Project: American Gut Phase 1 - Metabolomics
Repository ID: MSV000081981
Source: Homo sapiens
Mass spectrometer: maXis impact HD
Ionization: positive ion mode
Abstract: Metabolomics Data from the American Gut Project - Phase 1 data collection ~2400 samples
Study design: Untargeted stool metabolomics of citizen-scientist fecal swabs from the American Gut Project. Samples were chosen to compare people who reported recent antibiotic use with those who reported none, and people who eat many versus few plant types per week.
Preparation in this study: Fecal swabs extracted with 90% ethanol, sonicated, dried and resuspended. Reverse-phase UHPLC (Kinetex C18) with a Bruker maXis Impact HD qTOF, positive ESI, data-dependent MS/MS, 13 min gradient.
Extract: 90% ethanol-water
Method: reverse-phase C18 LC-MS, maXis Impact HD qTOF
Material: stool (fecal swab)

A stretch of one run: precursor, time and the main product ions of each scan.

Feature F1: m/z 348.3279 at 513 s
<mass_to_charge>81.033 86.096 91.056 112.075 124.074 149.126 151.098 332.316 346.238 348.327</mass_to_charge>
<i>2 4 2 2 3 2 3 3 2 100</i>

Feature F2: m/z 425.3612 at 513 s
<mass_to_charge>86.098 111.114 123.117 132.102 137.093 165.090 203.179 205.197 423.391 425.360</mass_to_charge>
<i>5 4 3 5 4 5 3 7 4 100</i>

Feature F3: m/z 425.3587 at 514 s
<mass_to_charge>86.095 95.084 121.100 132.106 137.066 149.132 165.090 391.335 423.370 425.361</mass_to_charge>
<i>7 4 3 5 5 4 3 3 5 100</i>

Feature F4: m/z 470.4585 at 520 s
<mass_to_charge>159.092 160.076 200.204 252.269 270.280 452.447 453.448 454.370 467.542 470.459</mass_to_charge>
<i>21 29 40 23 30 100 34 20 32 70</i>

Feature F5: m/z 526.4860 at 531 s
<mass_to_charge>264.269 265.269 282.280 506.454 507.464 508.474 510.489 523.604 524.598 526.485</mass_to_charge>
<i>93 37 21 60 32 97 31 61 23 100</i>

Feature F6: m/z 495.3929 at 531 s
<mass_to_charge>98.984 100.987 168.081 205.192 267.175 268.178 433.345 435.360 436.371 493.223</mass_to_charge>
<i>100 5 4 4 25 8 4 36 6 4</i>

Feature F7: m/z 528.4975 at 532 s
<mass_to_charge>238.254 256.258 264.271 270.277 284.293 492.484 508.468 510.488 526.485 528.502</mass_to_charge>
<i>21 22 19 17 26 19 69 94 69 100</i>

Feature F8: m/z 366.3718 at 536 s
<mass_to_charge>100.084 142.120 187.122 239.139 282.285 346.337 349.255 349.339 364.255 364.319</mass_to_charge>
<i>79 77 100 79 90 94 81 90 94 83</i>

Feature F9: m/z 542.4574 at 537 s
<mass_to_charge>117.095 147.123 171.119 236.235 313.254 504.488 522.495 539.384 540.443 542.458</mass_to_charge>
<i>5 4 6 8 5 5 8 5 4 100</i>

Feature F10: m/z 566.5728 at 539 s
<mass_to_charge>281.298 282.279 283.286 284.281 299.302 309.325 310.310 311.315 327.338 566.570</mass_to_charge>
<i>14 100 17 5 14 15 86 14 16 32</i>

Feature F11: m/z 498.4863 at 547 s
<mass_to_charge>98.985 256.263 270.280 435.363 436.370 457.341 480.479 481.478 495.572 498.484</mass_to_charge>
<i>100 18 28 26 19 28 94 47 25 88</i>

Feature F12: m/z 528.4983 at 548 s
<mass_to_charge>160.077 226.254 238.253 256.265 272.256 312.258 510.489 511.489 512.503 528.503</mass_to_charge>
<i>14 13 17 33 14 14 92 43 13 100</i>

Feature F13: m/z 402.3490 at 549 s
<mass_to_charge>136.053 137.060 138.066 139.071 150.066 163.075 177.091 178.093 191.107 402.349</mass_to_charge>
<i>8 34 11 2 4 3 20 2 5 100</i>

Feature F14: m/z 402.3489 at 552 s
<mass_to_charge>136.051 137.059 138.066 149.095 150.068 163.075 177.091 178.095 191.105 402.349</mass_to_charge>
<i>8 21 11 1 4 2 19 3 1 100</i>

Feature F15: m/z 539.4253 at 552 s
<mass_to_charge>87.043 252.267 270.279 282.277 522.490 523.492 524.426 524.504 537.533 539.430</mass_to_charge>
<i>9 14 23 29 28 9 9 31 13 100</i>

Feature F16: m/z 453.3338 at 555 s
<mass_to_charge>98.982 109.085 147.102 187.036 209.187 216.186 228.056 450.405 451.214 453.333</mass_to_charge>
<i>11 3 2 57 3 3 3 6 3 100</i>

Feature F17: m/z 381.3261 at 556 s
<mass_to_charge>173.104 174.114 185.108 186.113 187.122 188.127 199.121 200.132 366.300 381.326</mass_to_charge>
<i>3 3 3 6 37 6 9 3 5 100</i>

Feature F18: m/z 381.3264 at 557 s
<mass_to_charge>172.097 174.116 185.110 186.116 187.121 188.127 199.124 200.128 366.298 381.325</mass_to_charge>
<i>3 3 3 9 29 6 9 3 5 100</i>

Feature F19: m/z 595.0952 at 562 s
<mass_to_charge>117.091 158.117 175.140 186.123 215.143 291.212 308.301 331.206 578.548 593.592</mass_to_charge>
<i>100 17 21 24 15 16 18 20 20 18</i>

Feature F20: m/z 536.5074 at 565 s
<mass_to_charge>101.068 236.238 252.264 262.253 263.257 264.263 280.262 282.277 518.494 519.497</mass_to_charge>
<i>12 22 10 100 16 16 12 33 70 28</i>

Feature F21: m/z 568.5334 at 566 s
<mass_to_charge>172.048 264.268 265.275 282.280 310.313 438.348 550.515 551.516 552.495 565.568</mass_to_charge>
<i>23 100 32 69 67 28 93 47 24 57</i>

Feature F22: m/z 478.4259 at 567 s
<mass_to_charge>98.984 116.996 151.074 267.170 430.406 435.367 436.361 460.416 462.460 478.428</mass_to_charge>
<i>100 11 4 14 11 11 7 12 4 4</i>

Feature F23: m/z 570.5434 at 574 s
<mass_to_charge>266.283 284.295 534.526 535.535 550.522 551.522 552.536 553.542 568.529 570.538</mass_to_charge>
<i>17 34 10 7 13 6 39 13 6 100</i>

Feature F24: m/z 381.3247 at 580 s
<mass_to_charge>186.115 187.124 196.097 197.108 211.123 212.136 213.144 225.132 358.812 381.327</mass_to_charge>
<i>4 41 4 8 18 4 4 5 3 100</i>

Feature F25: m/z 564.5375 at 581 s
<mass_to_charge>262.257 266.281 284.294 285.296 544.503 545.513 546.527 547.523 561.325 564.534</mass_to_charge>
<i>19 17 44 17 31 18 90 45 36 100</i>

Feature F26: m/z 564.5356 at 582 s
<mass_to_charge>95.084 262.253 264.268 266.280 282.276 284.296 546.529 547.524 561.333 564.538</mass_to_charge>
<i>12 26 16 28 13 30 89 46 14 100</i>

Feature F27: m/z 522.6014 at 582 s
<mass_to_charge>242.247 252.267 256.266 264.266 266.282 270.280 284.294 506.484 508.508 522.599</mass_to_charge>
<i>38 19 12 13 22 20 61 12 85 100</i>

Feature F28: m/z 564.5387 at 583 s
<mass_to_charge>264.271 266.283 284.295 544.514 546.526 547.528 561.321 562.316 562.357 564.535</mass_to_charge>
<i>11 38 32 20 48 40 20 20 14 100</i>

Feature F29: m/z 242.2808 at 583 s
<mass_to_charge>85.101 86.957 99.126 179.051 187.153 242.285</mass_to_charge>
<i>12 6 6 7 5 100</i>

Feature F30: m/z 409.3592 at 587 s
<mass_to_charge>98.985 172.098 186.117 187.106 187.125 199.117 291.123 299.274 395.341 409.357</mass_to_charge>
<i>6 10 8 6 20 9 6 6 6 100</i>

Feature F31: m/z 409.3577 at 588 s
<mass_to_charge>186.112 187.123 188.128 199.124 200.133 201.142 214.148 219.212 394.331 409.359</mass_to_charge>
<i>6 36 5 4 3 4 4 3 3 100</i>

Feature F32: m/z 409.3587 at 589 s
<mass_to_charge>174.116 186.114 187.122 188.120 199.120 200.130 213.139 394.331 407.175 409.357</mass_to_charge>
<i>2 7 34 4 3 2 4 3 2 100</i>

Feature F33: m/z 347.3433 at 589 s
<mass_to_charge>99.046 151.121 164.132 177.090 246.231 299.055 345.358 347.339</mass_to_charge>
<i>7 16 7 8 5 8 6 100</i>

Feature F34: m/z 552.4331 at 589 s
<mass_to_charge>173.129 238.257 240.271 270.282 288.290 460.367 534.482 534.526 535.534 552.435</mass_to_charge>
<i>28 20 18 27 21 19 18 100 33 59</i>

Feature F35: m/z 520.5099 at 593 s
<mass_to_charge>192.816 247.237 252.264 264.267 265.271 282.282 467.674 503.318 517.333 520.505</mass_to_charge>
<i>5 6 7 100 12 21 5 5 6 51</i>

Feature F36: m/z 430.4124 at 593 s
<mass_to_charge>81.071 98.986 107.087 121.101 137.132 207.214 217.193 257.233 397.385 398.384</mass_to_charge>
<i>55 80 75 50 55 55 100 69 89 58</i>

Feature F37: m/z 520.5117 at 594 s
<mass_to_charge>236.234 252.272 264.268 265.274 266.275 282.285 490.503 502.503 517.370 520.515</mass_to_charge>
<i>9 13 100 17 4 4 5 9 4 47</i>

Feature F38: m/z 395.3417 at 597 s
<mass_to_charge>186.117 187.118 188.133 190.119 205.113 241.200 305.222 381.325 393.215 395.342</mass_to_charge>
<i>6 16 7 5 5 5 9 6 16 100</i>

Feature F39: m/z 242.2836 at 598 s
<mass_to_charge>85.102 242.287</mass_to_charge>
<i>8 100</i>

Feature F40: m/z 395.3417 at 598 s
<mass_to_charge>123.112 172.101 185.112 186.117 187.121 195.119 200.130 297.114 393.202 395.345</mass_to_charge>
<i>10 8 14 12 53 8 10 8 11 100</i>

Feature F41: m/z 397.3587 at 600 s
<mass_to_charge>185.108 186.114 187.123 188.126 199.122 200.128 354.299 382.331 395.342 397.358</mass_to_charge>
<i>3 10 51 4 16 8 4 5 16 100</i>

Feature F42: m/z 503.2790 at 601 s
<mass_to_charge>83.090 206.159 233.183 247.205 280.302 399.246 500.404 501.341 501.417 503.283</mass_to_charge>
<i>9 8 8 9 9 17 8 26 8 100</i>

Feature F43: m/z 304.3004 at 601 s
<mass_to_charge>80.050 185.063 206.112 261.936 302.280 304.303</mass_to_charge>
<i>13 5 3 3 3 100</i>

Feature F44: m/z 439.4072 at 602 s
<mass_to_charge>87.043 98.986 119.084 165.089 345.981 390.024 395.265 437.244 437.388 439.407</mass_to_charge>
<i>5 11 4 4 5 5 4 17 8 100</i>

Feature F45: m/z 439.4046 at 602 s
<mass_to_charge>98.985 100.987 116.998 203.124 228.178 357.307 372.163 421.266 437.216 439.408</mass_to_charge>
<i>23 7 7 8 7 9 6 6 7 100</i>

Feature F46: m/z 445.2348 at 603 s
<mass_to_charge>107.084 176.072 179.107 249.134 269.246 341.195 399.240 417.362 443.276 443.315</mass_to_charge>
<i>27 29 40 26 27 58 76 33 90 100</i>

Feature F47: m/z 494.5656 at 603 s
<mass_to_charge>98.986 160.111 175.159 176.150 267.173 377.090 435.374 477.494 492.336 494.568</mass_to_charge>
<i>3 4 4 4 3 4 5 3 4 100</i>

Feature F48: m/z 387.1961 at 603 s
<mass_to_charge>113.060 255.082 295.164 313.193 363.871 371.222 385.249 385.285 385.346 387.201</mass_to_charge>
<i>5 4 5 4 8 5 28 17 4 100</i>

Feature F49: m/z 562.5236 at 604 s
<mass_to_charge>262.251 264.269 280.262 282.279 546.526 547.522 559.374 559.518 560.383 562.519</mass_to_charge>
<i>23 38 13 22 100 24 46 12 22 48</i>

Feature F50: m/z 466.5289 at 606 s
<mass_to_charge>89.063 127.150 195.100 253.219 388.121 424.353 446.454 451.361 464.310 464.410</mass_to_charge>
<i>50 44 58 52 44 66 39 42 58 100</i>

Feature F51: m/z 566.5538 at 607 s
<mass_to_charge>262.251 264.268 282.278 284.296 310.314 546.523 547.531 548.538 549.544 566.553</mass_to_charge>
<i>38 46 14 51 13 93 42 65 56 100</i>

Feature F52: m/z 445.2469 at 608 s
<mass_to_charge>160.119 180.063 180.103 332.211 371.217 399.228 442.393 442.428 443.290 445.245</mass_to_charge>
<i>8 7 8 7 11 24 12 8 18 100</i>

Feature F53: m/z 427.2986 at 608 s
<mass_to_charge>144.087 164.109 165.095 175.111 177.113 203.144 205.125 289.211 425.475 427.303</mass_to_charge>
<i>6 6 14 9 8 6 9 6 15 100</i>

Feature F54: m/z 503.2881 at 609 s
<mass_to_charge>215.203 299.061 363.309 442.373 457.217 457.273 458.279 500.425 501.331 503.286</mass_to_charge>
<i>10 7 9 7 8 12 9 7 13 100</i>

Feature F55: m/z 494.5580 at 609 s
<mass_to_charge>149.130 183.136 186.103 211.158 291.199 296.207 393.216 435.362 471.797 492.457</mass_to_charge>
<i>78 76 100 97 70 84 100 84 70 100</i>

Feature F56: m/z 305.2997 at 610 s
<mass_to_charge>80.052 192.166 303.134 305.302</mass_to_charge>
<i>11 7 15 100</i>

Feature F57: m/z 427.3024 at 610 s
<mass_to_charge>99.118 163.148 165.046 165.090 208.186 219.132 382.231 425.088 425.204 427.300</mass_to_charge>
<i>10 9 9 14 8 10 9 9 10 100</i>

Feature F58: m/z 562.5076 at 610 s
<mass_to_charge>262.248 264.271 266.282 284.295 546.522 548.543 559.380 559.510 560.387 562.515</mass_to_charge>
<i>26 36 23 31 36 50 61 29 53 100</i>

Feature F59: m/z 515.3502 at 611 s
<mass_to_charge>133.084 248.232 265.246 283.255 438.204 512.389 512.485 513.352 513.405 515.353</mass_to_charge>
<i>6 4 5 5 4 8 9 9 5 100</i>

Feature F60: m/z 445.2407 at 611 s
<mass_to_charge>165.090 191.067 341.191 371.244 390.029 399.241 401.239 443.279 443.339 445.241</mass_to_charge>
<i>14 6 5 6 7 13 5 5 21 100</i>

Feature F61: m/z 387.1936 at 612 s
<mass_to_charge>99.088 129.108 177.110 321.054 341.195 368.320 371.224 385.190 385.257 385.299</mass_to_charge>
<i>16 19 10 24 25 12 13 14 100 26</i>

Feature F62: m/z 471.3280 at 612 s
<mass_to_charge>227.195 371.448 380.315 425.286 450.434 468.299 469.313 469.549 471.324</mass_to_charge>
<i>10 9 8 8 11 7 6 19 100</i>

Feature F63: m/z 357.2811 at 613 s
<mass_to_charge>95.089 119.086 129.070 163.111 177.977 179.110 201.170 207.135 275.204 355.259</mass_to_charge>
<i>65 48 61 100 56 61 52 65 71 98</i>

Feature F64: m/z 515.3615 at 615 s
<mass_to_charge>118.067 253.259 355.177 371.420 429.094 429.203 469.222 512.473 512.511 513.324</mass_to_charge>
<i>89 61 58 75 58 100 81 56 67 64</i>

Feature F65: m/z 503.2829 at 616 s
<mass_to_charge>126.028 165.093 193.119 247.168 432.330 457.274 500.458 501.329 501.372 503.281</mass_to_charge>
<i>6 14 6 5 6 19 5 25 13 100</i>

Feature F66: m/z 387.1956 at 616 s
<mass_to_charge>177.112 341.191 385.257 387.197</mass_to_charge>
<i>6 32 11 100</i>

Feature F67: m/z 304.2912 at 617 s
<mass_to_charge>80.048 188.155 189.915 227.061 231.991 246.056</mass_to_charge>
<i>62 62 44 64 100 44</i>

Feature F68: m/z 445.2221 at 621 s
<mass_to_charge>180.069 180.912 294.225 341.199 390.208 390.719 399.241 443.116 443.277 443.339</mass_to_charge>
<i>63 41 34 46 81 37 84 44 57 100</i>

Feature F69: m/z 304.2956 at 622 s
<mass_to_charge>79.056 80.049 189.123 248.776 259.240 302.268</mass_to_charge>
<i>49 100 61 75 55 31</i>

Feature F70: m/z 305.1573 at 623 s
<mass_to_charge>160.079 178.177 190.162 303.136 305.158</mass_to_charge>
<i>8 11 9 6 100</i>

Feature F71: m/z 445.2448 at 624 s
<mass_to_charge>119.013 182.076 183.064 352.679 399.228 429.329 442.324 443.289 443.335 445.242</mass_to_charge>
<i>10 6 7 5 11 5 8 11 22 100</i>

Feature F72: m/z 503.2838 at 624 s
<mass_to_charge>238.117 399.233 415.257 442.314 455.385 457.276 469.092 500.480 501.375 503.282</mass_to_charge>
<i>6 8 8 8 7 17 6 5 6 100</i>

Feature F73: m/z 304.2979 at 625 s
<mass_to_charge>80.051 81.068 102.979 135.118 264.226 302.130 302.297 304.302</mass_to_charge>
<i>6 3 2 3 4 3 2 100</i>

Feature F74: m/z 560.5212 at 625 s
<mass_to_charge>87.043 161.136 165.165 175.148 263.238 282.280 377.983 457.282 515.354 560.516</mass_to_charge>
<i>6 8 6 8 14 9 9 8 7 100</i>

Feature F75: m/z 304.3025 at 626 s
<mass_to_charge>80.049 109.104 129.902 180.068 191.982 205.132 261.215 302.307 304.301</mass_to_charge>
<i>6 3 2 5 2 3 2 5 100</i>

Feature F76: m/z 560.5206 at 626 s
<mass_to_charge>109.103 149.123 153.161 280.260 283.257 339.239 469.323 515.305 557.573 560.521</mass_to_charge>
<i>7 6 7 7 8 6 7 6 8 100</i>

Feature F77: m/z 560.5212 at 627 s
<mass_to_charge>111.122 112.936 123.118 197.123 265.262 457.281 515.324 539.563 557.346 560.519</mass_to_charge>
<i>7 5 9 6 5 7 7 5 6 100</i>

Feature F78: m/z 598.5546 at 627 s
<mass_to_charge>95.091 133.097 266.282 278.280 283.297 299.064 325.275 562.563 567.523 598.559</mass_to_charge>
<i>8 10 8 7 9 7 8 8 8 100</i>

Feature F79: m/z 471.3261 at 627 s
<mass_to_charge>314.278 336.804 387.319 418.318 468.539 469.364 469.479 471.332</mass_to_charge>
<i>7 5 8 10 7 14 10 100</i>

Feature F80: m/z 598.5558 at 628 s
<mass_to_charge>143.083 149.132 150.135 161.140 199.151 282.233 340.289 596.511 596.559 598.555</mass_to_charge>
<i>6 9 9 7 7 6 10 12 8 100</i>

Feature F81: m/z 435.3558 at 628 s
<mass_to_charge>98.985 116.995 236.055 379.184 433.361</mass_to_charge>
<i>100 4 4 3 6</i>

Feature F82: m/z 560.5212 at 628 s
<mass_to_charge>83.086 105.075 126.030 211.100 245.229 263.236 342.059 515.329 557.384 560.520</mass_to_charge>
<i>17 8 9 9 10 15 11 11 9 100</i>

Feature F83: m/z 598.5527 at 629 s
<mass_to_charge>89.060 270.280 278.160 280.304 282.287 298.313 536.542 596.487 596.600 598.561</mass_to_charge>
<i>8 10 8 7 8 13 10 11 8 100</i>

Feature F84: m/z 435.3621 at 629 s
<mass_to_charge>85.103 98.985 99.113 116.997 146.980 172.116 290.133 368.989 380.359 433.402</mass_to_charge>
<i>12 100 5 20 6 5 4 6 5 5</i>

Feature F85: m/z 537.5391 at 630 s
<mass_to_charge>281.294 282.279 283.281 284.294 299.309 535.267 537.537</mass_to_charge>
<i>23 100 19 3 14 3 83</i>

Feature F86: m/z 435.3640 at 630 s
<mass_to_charge>98.984 99.115 116.994 177.164 190.165 200.129 265.148 267.277 297.212 433.410</mass_to_charge>
<i>100 8 9 9 9 9 9 8 10 9</i>
